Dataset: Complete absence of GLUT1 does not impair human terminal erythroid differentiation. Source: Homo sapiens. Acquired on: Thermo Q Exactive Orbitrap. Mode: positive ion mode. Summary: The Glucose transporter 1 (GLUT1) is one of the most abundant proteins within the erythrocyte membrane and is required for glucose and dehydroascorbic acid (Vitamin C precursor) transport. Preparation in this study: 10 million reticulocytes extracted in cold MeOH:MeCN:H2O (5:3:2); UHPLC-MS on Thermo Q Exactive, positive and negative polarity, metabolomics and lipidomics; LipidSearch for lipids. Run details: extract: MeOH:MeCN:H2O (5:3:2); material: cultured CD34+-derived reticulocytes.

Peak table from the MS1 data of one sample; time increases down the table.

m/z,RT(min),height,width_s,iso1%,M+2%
279.1587,1.49,5.2e4,59,-,-
167.9770,1.49,4.9e4,42,-,-
132.0036,1.49,2.1e4,50,-,-
208.9435,1.49,1.4e4,37,-,-
79.5203,1.49,1.3e4,24,-,-
167.0127,1.49,1.3e4,38,-,-
157.0860,1.49,1.1e4,31,-,-
217.9598,1.49,1.1e4,24,-,-
243.1700,1.49,1.0e4,6,-,-
122.9843,1.49,9.8e3,8,-,-
115.0869,1.49,8.6e3,9,-,-
163.0752,1.49,8.4e3,10,-,-
183.1379,1.49,8.2e3,6,-,-
186.1851,1.49,7.2e3,6,-,-
99.0141,1.50,3.7e4,3,-,-
628.1937,1.50,1.5e4,47,65,-
103.0871,1.50,1.1e4,10,-,-
241.2159,1.50,1.1e4,29,-,-
187.0937,1.50,2.6e4,15,-,-
96.0562,1.50,1.2e4,11,-,-
238.1294,1.50,1.2e4,10,-,-
97.0766,1.50,1.1e4,13,-,-
303.1992,1.51,1.3e4,9,-,-
156.0420,1.53,1.3e4,21,-,-
103.0394,1.53,9.6e3,7,-,-
218.1749,1.53,9.0e3,3,-,-
190.9927,1.54,1.9e4,38,-,-
99.5316,1.54,1.8e4,40,-,-
195.0998,1.54,9.7e3,25,-,-
93.0372,1.54,8.1e3,3,-,-
413.2656,1.55,1.2e4,35,-,-
89.0716,1.55,1.1e4,13,-,-
129.0523,1.55,9.7e3,10,-,-
129.9345,1.55,6.9e3,4,-,-
758.2205,1.56,1.3e4,34,-,-
142.1168,1.56,1.6e5,60,-,-
273.0905,1.56,4.6e4,62,-,-
142.1106,1.56,3.7e4,60,-,-
137.9868,1.56,3.5e4,41,-,-
164.9949,1.56,1.2e4,34,-,-
197.0596,1.56,1.1e4,27,-,-
132.0767,1.56,1.1e4,6,-,-
464.1301,1.56,9.6e3,6,-,-
90.9772,1.56,8.9e3,18,-,-
83.0223,1.56,8.3e3,7,-,-
162.0760,1.56,8.3e3,15,-,-
555.1758,1.56,8.1e3,5,-,-
129.9792,1.56,7.6e3,6,-,-
151.1479,1.56,7.3e3,6,-,-
148.9769,1.57,5.9e4,46,-,-
223.1155,1.57,3.2e4,24,-,-
164.9204,1.57,1.4e4,19,-,-
301.1406,1.57,1.2e4,33,-,-
239.2366,1.57,1.0e4,6,-,-
106.0503,1.57,9.6e3,3,-,-
173.1170,1.57,9.4e3,3,-,-
606.0840,1.57,8.5e3,11,-,-
146.9801,1.57,8.1e3,5,-,-
141.9790,1.58,2.3e4,43,-,-
149.9528,1.59,1.5e4,19,-,-
162.0018,1.59,1.3e4,35,-,-
91.0579,1.59,1.3e4,33,-,-
87.5062,1.59,1.1e4,3,-,-
157.0863,1.59,9.6e3,5,-,-
606.9191,1.59,9.2e3,5,-,-
333.5692,1.60,1.8e4,6,-,-
152.0472,1.60,1.1e4,21,-,-
133.1012,1.60,8.8e3,10,-,-
142.9386,1.60,8.5e3,9,-,-
107.9508,1.61,1.5e4,38,-,-
130.1227,1.61,1.1e4,36,-,-
222.1122,1.62,2.3e5,56,-,-
322.9923,1.62,8.7e4,22,-,-
200.9721,1.62,5.5e4,53,-,-
362.9847,1.62,4.0e4,13,-,-
99.0142,1.62,4.0e4,6,-,-
182.1175,1.62,1.7e4,7,-,-
102.0999,1.62,1.2e4,41,-,-
124.0587,1.62,8.4e3,4,-,-
224.1279,1.63,1.7e5,35,13,-
130.9664,1.63,1.7e5,49,-,-
341.0029,1.63,3.9e4,24,-,-
243.0262,1.63,3.8e4,22,-,-
176.9717,1.63,3.7e4,37,-,-
114.9718,1.63,3.6e4,56,-,-
163.9401,1.63,3.2e4,39,-,-
156.9659,1.63,3.2e4,46,-,-
117.9350,1.63,3.2e4,49,-,-
225.0156,1.63,3.1e4,23,-,-
228.2320,1.63,3.0e4,62,-,-
255.2315,1.63,2.9e4,59,-,-
238.1071,1.63,2.5e4,9,-,-
89.9405,1.63,1.9e4,47,-,-
741.1939,1.63,1.7e4,50,-,-
237.2209,1.63,1.5e4,54,-,-
139.0501,1.63,1.4e4,34,-,-
108.5179,1.63,1.3e4,18,-,-
309.0942,1.63,1.3e4,3,-,-
111.0080,1.63,1.1e4,4,-,-
218.1749,1.63,1.1e4,4,-,-
